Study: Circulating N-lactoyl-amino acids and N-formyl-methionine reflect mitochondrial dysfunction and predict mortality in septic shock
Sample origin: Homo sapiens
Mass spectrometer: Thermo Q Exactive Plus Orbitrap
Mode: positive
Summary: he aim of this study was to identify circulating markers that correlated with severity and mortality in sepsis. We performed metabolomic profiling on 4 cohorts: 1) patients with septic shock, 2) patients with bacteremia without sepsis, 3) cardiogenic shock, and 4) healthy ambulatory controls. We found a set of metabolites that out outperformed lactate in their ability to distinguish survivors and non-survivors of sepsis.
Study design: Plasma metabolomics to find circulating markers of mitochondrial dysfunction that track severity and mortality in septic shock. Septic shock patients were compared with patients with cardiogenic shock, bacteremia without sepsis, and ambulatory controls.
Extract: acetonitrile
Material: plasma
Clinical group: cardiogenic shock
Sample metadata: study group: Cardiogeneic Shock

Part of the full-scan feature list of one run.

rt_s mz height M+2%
111 315.134 1.1e5 -
111 585.261 1.1e5 -
111 412.143 1.1e5 -
111 563.200 9.6e4 -
111 902.815 8.2e4 -
111 205.086 8.1e4 -
111 392.278 7.8e4 -
111 138.091 7.1e4 -
111 93.021 6.4e4 -
111 359.298 6.0e4 -
111 356.228 5.9e4 -
111 139.087 5.8e4 -
111 155.107 5.7e4 -
111 233.103 5.6e4 -
111 605.237 5.3e4 -
111 89.071 5.1e4 -
111 594.485 4.6e4 -
112 307.140 1.2e6 -
112 114.091 9.3e5 -
112 171.067 8.0e5 -
112 581.239 5.5e5 -
112 371.299 3.4e5 -
112 874.785 2.3e5 -
112 416.112 1.9e5 -
112 213.098 1.2e5 -
112 337.143 9.6e4 -
112 900.800 9.2e4 -
112 197.001 8.3e4 -
112 129.139 7.7e4 -
112 338.052 7.4e4 -
112 115.050 6.6e4 -
112 399.157 6.6e4 -
112 538.387 6.1e4 -
112 209.138 4.5e4 -
113 207.059 9.1e5 -
113 175.087 8.6e5 -
113 332.149 3.0e5 -
113 190.090 3.0e5 -
113 199.001 2.5e5 -
113 158.060 1.3e5 -
113 848.769 9.0e4 -
113 334.165 7.3e4 -
113 466.329 5.7e4 -
115 178.090 6.0e5 -
115 199.144 6.1e4 -
115 161.019 5.4e4 -
116 334.047 7.6e4 -
116 227.175 4.7e4 -
117 522.223 6.2e4 -
117 223.054 5.6e4 -
117 590.323 4.6e4 -
118 195.123 5.0e5 -
118 239.149 3.3e5 -
118 142.086 8.3e4 -
120 344.228 4.5e5 -
120 300.202 3.1e5 -
120 476.306 1.6e5 -
120 283.175 1.3e5 -
120 582.296 1.3e5 -
120 562.328 1.3e5 -
120 225.069 1.0e5 -
120 314.061 1.0e5 -
120 877.804 7.9e4 -
120 333.153 6.8e4 -
120 829.379 6.4e4 -
120 603.396 6.3e4 -
120 143.082 5.7e4 -
120 76.076 5.4e4 -
120 561.315 5.4e4 -
120 846.754 5.0e4 -
120 343.114 3.9e4 -
120 124.076 3.5e4 -
121 432.280 2.7e5 -
121 302.139 1.4e5 -
121 256.175 1.3e5 -
121 352.166 9.8e4 -
121 165.066 9.6e4 -
121 89.060 9.6e4 -
121 98.060 7.8e4 -
121 327.201 6.1e4 -
121 72.044 4.8e4 -
122 388.254 4.9e5 -
122 243.182 3.7e5 -
122 125.107 2.7e5 -
122 676.547 2.2e5 -
122 182.129 1.4e5 -
122 673.528 1.3e5 -
122 230.186 7.7e4 -
122 148.039 7.1e4 -
122 79.021 5.6e4 -
122 549.375 5.3e4 -
122 136.076 4.4e4 -
123 126.091 7.8e5 -
123 151.097 7.8e5 -
123 207.110 2.8e5 -
123 173.071 2.7e5 -
123 168.123 2.2e5 -
123 251.175 1.9e5 -
123 391.284 1.8e5 -
123 173.129 1.0e5 -
123 309.156 9.7e4 -
123 186.125 9.5e4 -
123 223.084 8.4e4 -
123 202.080 7.8e4 -
123 544.383 7.8e4 -
123 887.563 7.4e4 -
123 261.146 6.2e4 -
123 174.112 4.8e4 -
123 477.310 4.5e4 -
124 496.371 3.2e5 -
124 904.590 2.8e5 22
124 627.534 2.0e5 -
124 589.302 1.2e5 -
124 802.472 9.3e4 -
124 89.038 7.8e4 -
124 129.052 7.5e4 -
124 478.197 6.9e4 -
124 433.284 5.8e4 -
124 234.134 4.4e4 -
124 186.136 3.8e4 -
126 143.118 1.5e5 -
126 199.108 6.2e4 -
126 211.144 5.2e4 -
127 201.077 6.4e5 -
127 780.456 3.0e5 25
127 204.090 2.9e5 -
127 244.191 2.4e5 -
127 226.180 2.3e5 -
127 86.096 2.2e5 -
127 487.083 1.5e5 -
127 202.085 1.1e5 -
127 303.170 7.2e4 -
127 200.128 6.6e4 -
127 137.063 6.0e4 -
127 794.471 5.8e4 -
127 145.063 5.6e4 -
127 367.267 4.8e4 -
128 316.191 1.0e6 -
128 161.082 8.3e5 -
128 80.049 5.1e5 -
128 212.118 4.2e5 -
128 131.060 4.1e5 -
128 342.110 2.2e5 -
128 658.287 2.1e5 -
128 509.344 1.3e5 -
128 225.075 1.3e5 -
128 804.455 7.3e4 -
128 619.482 6.9e4 -
128 808.486 6.6e4 -
128 496.496 6.2e4 -
128 806.469 5.2e4 -
128 828.454 4.7e4 -
128 438.321 4.3e4 -
128 111.092 4.3e4 -
128 185.077 3.8e4 -
128 484.102 3.7e4 -
128 496.207 3.5e4 -
129 333.144 1.7e5 -
129 217.107 5.1e4 -
129 81.070 4.2e4 -
130 104.071 4.9e5 -
130 75.055 2.1e5 -
130 245.103 8.3e4 -
130 85.028 5.3e4 -
130 331.267 4.7e4 -
130 100.039 4.0e4 -
132 164.074 4.1e5 -
132 130.086 1.8e5 -
132 123.047 1.6e5 -
132 166.086 1.6e5 -
132 225.061 1.1e5 -
132 462.202 8.0e4 -
132 199.181 7.4e4 -
132 659.290 7.4e4 -
132 551.389 6.3e4 -
132 344.107 6.1e4 -
132 194.093 5.2e4 -
132 552.402 4.1e4 -
132 598.266 3.7e4 -
133 86.096 2.6e5 -
133 98.984 2.2e5 -
133 86.060 1.6e5 -
133 572.371 1.4e5 -
133 181.170 6.8e4 -
133 279.102 5.6e4 -
133 140.011 5.1e4 -
133 116.107 5.0e4 -
133 492.308 5.0e4 -
133 220.061 4.5e4 -
134 130.159 5.7e5 -
134 154.063 1.8e5 -
134 544.296 1.1e5 -
134 167.074 9.3e4 -
134 194.104 7.6e4 -
134 189.052 6.1e4 -
134 110.060 3.6e4 -
135 173.078 1.1e6 -
135 136.039 8.2e5 -
135 133.086 1.4e5 -
135 128.071 7.0e4 -
